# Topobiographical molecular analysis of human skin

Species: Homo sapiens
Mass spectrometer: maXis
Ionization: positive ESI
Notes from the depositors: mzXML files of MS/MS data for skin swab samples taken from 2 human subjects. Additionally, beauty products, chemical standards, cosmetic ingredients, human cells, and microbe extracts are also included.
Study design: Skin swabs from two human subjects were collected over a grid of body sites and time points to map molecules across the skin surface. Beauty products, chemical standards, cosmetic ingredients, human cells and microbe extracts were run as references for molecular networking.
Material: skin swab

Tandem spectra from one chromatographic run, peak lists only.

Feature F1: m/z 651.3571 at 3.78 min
337.1051 100
338.1078 40
130.1066 18
215.1422 15
547.2993 14
619.2266 14
129.1046 13
267.1431 12
449.2498 11
610.5498 11

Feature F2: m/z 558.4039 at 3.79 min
215.1292 100
541.3241 31
259.1557 23
523.3085 21
435.2581 18
524.3100 16
525.3113 14
348.2128 14
303.1858 13
251.1427 12

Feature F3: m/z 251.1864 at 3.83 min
211.0219 100
173.0476 97
170.0556 93
191.1038 93
185.0413 90
210.0987 90
218.1086 90
231.1212 86
93.0671 83
105.0352 83

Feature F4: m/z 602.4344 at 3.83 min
215.1272 100
567.3438 49
585.3501 40
586.3553 22
523.3063 17
125.0938 17
177.1093 16
405.1653 15
216.1303 15
259.1582 15

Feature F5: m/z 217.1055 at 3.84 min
153.1274 100
155.0738 32
135.1171 29
105.0325 28
173.0800 28
215.0844 27
199.1316 27
180.0798 23
109.0644 19
198.0883 19

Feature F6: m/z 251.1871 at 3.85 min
233.1480 100
242.1335 81
249.1460 81
231.1110 78
146.0766 73
160.0793 68
191.9249 65
224.0906 65
105.0336 62
117.0670 62

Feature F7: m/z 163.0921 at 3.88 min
105.0337 100
106.0367 9
107.0412 3

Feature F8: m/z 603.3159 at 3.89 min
365.1358 100
366.1386 22
261.1096 14
262.1156 6
363.1782 4
243.1633 4
172.9901 4
232.1409 4
337.1146 4
207.7853 4

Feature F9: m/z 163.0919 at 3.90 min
105.0332 100
106.0368 14
135.0448 3

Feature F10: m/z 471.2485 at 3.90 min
309.1484 100
310.1510 29
261.1129 17
235.0757 9
137.0592 7
207.0828 6
147.0818 5
133.0660 5
255.1083 4
354.1490 4

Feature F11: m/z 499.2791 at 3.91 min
261.1096 100
262.1147 23
337.0960 10
463.3146 8
305.1548 7
497.2389 7
102.0608 7
259.0946 7
287.1059 7
247.1523 7

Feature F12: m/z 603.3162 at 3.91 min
365.1357 100
261.1115 25
366.1378 22
262.1185 10
116.0538 9
296.8558 7
507.1603 7
411.2522 7
388.2115 7
504.3122 7
